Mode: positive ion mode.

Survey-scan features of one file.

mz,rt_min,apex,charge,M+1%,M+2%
631.403,15.16,5.7e1,-,-,-
645.271,15.16,4.0e1,-,-,-
814.485,15.17,1.2e2,-,-,-
838.563,15.17,1.0e2,-,-,-
835.473,15.17,6.8e1,-,-,-
658.302,15.17,6.7e1,-,-,-
828.541,15.17,6.6e1,-,-,-
688.298,15.17,6.4e1,-,-,-
686.280,15.17,6.0e1,-,-,-
949.522,15.17,5.7e1,-,-,-
899.489,15.17,3.8e1,-,-,-
613.453,15.18,1.3e2,-,-,-
852.575,15.18,1.1e2,-,-,-
772.491,15.18,7.9e1,-,-,-
100.011,15.18,7.9e1,-,-,-
672.425,15.18,7.3e1,-,-,-
665.397,15.18,6.1e1,-,-,-
545.380,15.18,4.5e1,-,-,-
701.269,15.18,3.6e1,-,-,-
862.481,15.19,8.9e1,-,-,-
243.883,15.19,6.9e1,-,-,-
497.310,15.19,5.1e1,-,-,-
433.219,15.19,4.0e1,-,-,-
869.575,15.19,3.9e1,-,-,-
942.532,15.19,3.6e1,-,-,-
768.550,15.20,1.5e2,-,-,-
884.517,15.20,1.2e2,-,-,-
625.289,15.20,9.9e1,-,-,-
636.419,15.20,6.4e1,-,-,-
692.289,15.20,5.1e1,-,-,-
520.403,15.20,4.7e1,-,-,-
948.509,15.20,4.1e1,-,-,-
505.239,15.20,6.1e1,-,-,-
144.983,15.20,5.0e1,-,-,-
719.275,15.20,4.8e1,-,-,-
947.491,15.21,7.7e1,-,-,-
672.291,15.21,7.3e1,-,-,-
899.472,15.21,4.5e1,1,81,-
432.224,15.21,4.0e1,-,-,-
990.530,15.22,1.2e2,-,-,-
685.280,15.22,8.4e1,-,-,-
101.009,15.22,5.1e1,-,-,-
537.409,15.22,5.0e1,-,-,-
884.503,15.23,1.3e2,-,-,-
504.238,15.23,1.1e2,2,56,-
687.284,15.23,1.1e2,-,-,-
530.385,15.23,6.6e1,-,-,-
707.456,15.23,6.2e1,-,-,-
843.509,15.23,6.1e1,-,-,-
705.281,15.23,4.5e1,-,-,-
511.295,15.23,3.8e1,-,-,-
681.430,15.23,3.5e1,-,-,-
505.740,15.23,3.4e1,-,-,-
771.485,15.24,1.4e2,-,-,-
820.457,15.24,1.1e2,-,-,-
516.360,15.24,6.6e1,-,-,-
520.395,15.24,6.6e1,-,-,-
951.573,15.24,5.7e1,1,68,-
865.430,15.24,4.8e1,-,-,-
139.988,15.24,3.7e1,-,-,-
703.469,15.25,1.2e2,-,-,-
410.194,15.25,1.0e2,-,-,-
703.287,15.25,8.8e1,-,-,-
842.545,15.25,8.4e1,-,-,-
513.354,15.25,8.1e1,-,-,-
856.416,15.25,7.1e1,-,-,-
228.195,15.25,6.7e1,-,-,-
647.408,15.25,5.8e1,-,-,-
676.273,15.25,5.0e1,-,-,-
410.701,15.25,4.5e1,2,59,-
711.356,15.26,1.3e2,-,-,-
789.937,15.26,1.1e2,1,63,25
811.529,15.26,1.1e2,-,-,-
226.179,15.26,1.0e2,1,27,-
531.369,15.26,9.5e1,-,-,-
673.278,15.26,8.7e1,1,47,-
672.415,15.26,7.7e1,-,-,-
597.409,15.26,6.5e1,-,-,-
884.974,15.26,5.0e1,1,69,-
661.412,15.26,4.7e1,-,-,-
663.409,15.26,1.4e2,1,57,-
751.381,15.26,1.4e2,-,-,-
475.306,15.26,1.2e2,1,39,-
591.260,15.26,1.1e2,-,-,-
699.415,15.26,1.1e2,-,-,-
627.279,15.26,9.7e1,-,-,-
805.501,15.26,9.5e1,-,-,-
409.699,15.26,9.3e1,-,-,-
887.403,15.26,9.2e1,-,-,-
727.466,15.26,8.7e1,-,-,-
593.854,15.26,8.3e1,-,-,-
335.257,15.26,8.1e1,-,-,-
349.234,15.26,7.6e1,-,-,-
879.543,15.26,7.2e1,1,79,-
590.482,15.26,6.8e1,-,-,-
656.274,15.26,6.3e1,-,-,-
649.404,15.26,6.2e1,-,-,-
573.384,15.26,5.4e1,-,-,-
689.414,15.26,4.0e1,-,-,-
708.452,15.26,3.9e1,-,-,-
